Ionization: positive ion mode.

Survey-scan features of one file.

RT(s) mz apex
1054 626.570 2.1e1
1054 657.608 1.6e1
1054 355.282 1.6e1
1054 637.643 3.7e1
1054 597.616 3.2e1
1054 611.631 3.2e1
1054 617.572 3.1e1
1054 574.542 3.1e1
1054 569.587 3.1e1
1054 668.617 2.1e1
1054 112.086 2.0e1
1054 545.478 1.9e1
1054 514.535 1.5e1
1054 170.096 1.1e1
1055 586.520 2.9e1
1055 512.518 2.8e1
1055 555.564 2.3e1
1055 561.522 2.0e1
1055 559.376 1.1e1
1055 102.128 3.7e1
1055 217.103 2.0e1
1055 587.514 1.8e1
1056 823.540 3.4e1
1056 730.730 1.9e1
1056 326.878 3.3e1
1056 197.979 2.4e1
1056 236.979 1.4e1
1056 682.621 1.3e1
1057 413.270 4.4e1
1057 129.987 4.4e1
1057 186.152 2.9e1
1057 722.418 2.2e1
1057 506.461 1.9e1
1057 359.234 1.5e1
1057 105.955 4.6e1
1057 909.774 2.9e1
1057 496.498 1.8e1
1058 576.553 4.7e1
1058 678.686 3.5e1
1058 692.719 3.2e1
1058 667.680 2.1e1
1058 598.516 1.6e1
1058 781.194 3.3e1
1058 782.187 2.4e1
1058 644.923 1.7e1
1059 1221.747 4.5e1
1059 623.636 3.5e1
1059 530.840 3.3e1
1059 229.146 3.3e1
1059 1045.768 2.6e1
1059 700.669 2.3e1
1059 589.538 1.9e1
1059 1687.634 1.5e1
1059 734.799 5.0e1
1059 938.782 4.8e1
1059 548.512 3.7e1
1059 563.535 3.0e1
1059 841.815 2.6e1
1059 728.713 2.4e1
1059 227.960 2.2e1
1059 1346.691 2.1e1
1060 870.786 5.1e1
1060 1414.681 3.3e1
1060 1278.695 2.8e1
1060 1317.698 2.0e1
1060 708.702 1.7e1
1060 197.981 1.7e1
1060 808.827 1.6e1
1060 664.671 4.3e1
1060 644.610 4.0e1
1060 1210.719 3.1e1
1060 628.580 3.0e1
1060 1518.705 2.5e1
1060 680.705 2.3e1
1060 611.641 2.0e1
1060 597.622 1.8e1
1060 916.847 1.3e1
1061 870.772 5.0e1
1061 1246.759 4.3e1
1061 686.664 3.3e1
1061 702.693 3.2e1
1061 626.656 2.7e1
1061 1450.720 2.4e1
1061 716.714 2.3e1
1061 586.531 2.3e1
1061 698.652 2.0e1
1061 1075.753 1.9e1
1061 1182.773 1.6e1
1061 442.307 1.6e1
1061 660.644 4.6e1
1061 1013.832 4.4e1
1061 1314.754 3.9e1
1061 242.927 2.7e1
1061 1210.744 2.7e1
1061 635.869 2.3e1
1061 446.886 2.1e1
1061 1422.828 2.0e1
1061 872.811 1.9e1
1061 796.781 1.6e1
1062 666.820 4.0e1
1062 909.794 2.7e1
1062 670.631 2.6e1
1062 780.874 1.9e1
1062 498.511 1.7e1
1062 1589.705 1.6e1
1062 923.801 1.3e1
1062 616.582 4.1e1
1062 1217.772 3.3e1
1062 1382.759 3.3e1
1062 684.642 3.1e1
1062 600.546 2.9e1
1062 603.572 2.8e1
1062 546.499 2.7e1
1062 587.531 2.7e1
1062 567.574 2.5e1
1062 563.524 2.4e1
1062 703.697 2.1e1
1062 1212.733 1.6e1
1062 1194.743 1.3e1
1063 672.632 4.3e1
1063 692.708 4.1e1
1063 691.697 2.4e1
1063 431.916 2.4e1
1063 645.615 2.1e1
1063 1007.744 2.1e1
1063 916.867 2.0e1
1063 639.667 2.0e1
1063 650.849 1.3e1
1063 579.567 3.5e1
1063 629.581 1.6e1
1063 954.749 1.4e1
1064 870.780 4.9e1
1064 656.609 3.3e1
1064 637.632 3.1e1
1064 665.683 2.3e1
1064 975.812 2.2e1
1064 673.649 2.1e1
1064 520.488 2.0e1
1064 818.770 1.5e1
1064 812.808 1.5e1
1064 621.608 4.2e1
1064 534.506 2.9e1
1064 105.954 2.6e1
1064 1518.689 1.9e1
1064 1223.748 1.8e1
1065 554.563 4.5e1
1065 686.652 4.0e1
1065 945.850 3.9e1
1065 560.508 3.4e1
1065 215.127 3.0e1
1065 530.838 2.6e1
1065 556.581 2.3e1
1065 718.718 2.3e1
1065 1482.667 1.9e1
1065 766.726 1.3e1
1066 129.989 4.5e1
1066 644.616 3.8e1
1066 1022.646 3.6e1
1066 633.613 3.5e1
1066 229.143 3.4e1
1066 623.643 3.3e1
1066 663.656 2.8e1
1066 600.555 2.5e1
1066 693.701 2.5e1
1066 559.494 2.0e1
1066 940.786 1.7e1
1066 599.519 1.6e1
1066 576.548 5.0e1
1066 537.909 5.0e1
1066 567.564 3.2e1
1066 577.541 3.0e1
1066 539.531 2.8e1
1066 1038.718 1.8e1
1066 644.909 1.7e1
1067 604.582 4.9e1
1067 674.658 4.1e1
1067 550.538 4.1e1
1067 540.554 4.0e1
1067 652.669 3.6e1
1067 574.534 3.4e1
1067 647.625 3.3e1
1067 605.578 3.1e1
1067 304.977 3.0e1
1067 537.519 2.6e1
1067 217.109 2.2e1
1067 514.534 1.5e1
1067 676.667 4.7e1
1067 688.672 3.9e1
1067 678.690 3.7e1
1067 522.501 3.3e1
1068 704.697 3.2e1
1068 637.647 3.2e1
1068 667.685 2.0e1
1069 101.009 3.4e1
1069 625.662 2.5e1
1070 138.978 5.0e1
1070 375.793 4.7e1
1070 163.992 2.6e1
1071 516.747 3.4e1
1071 446.712 2.8e1
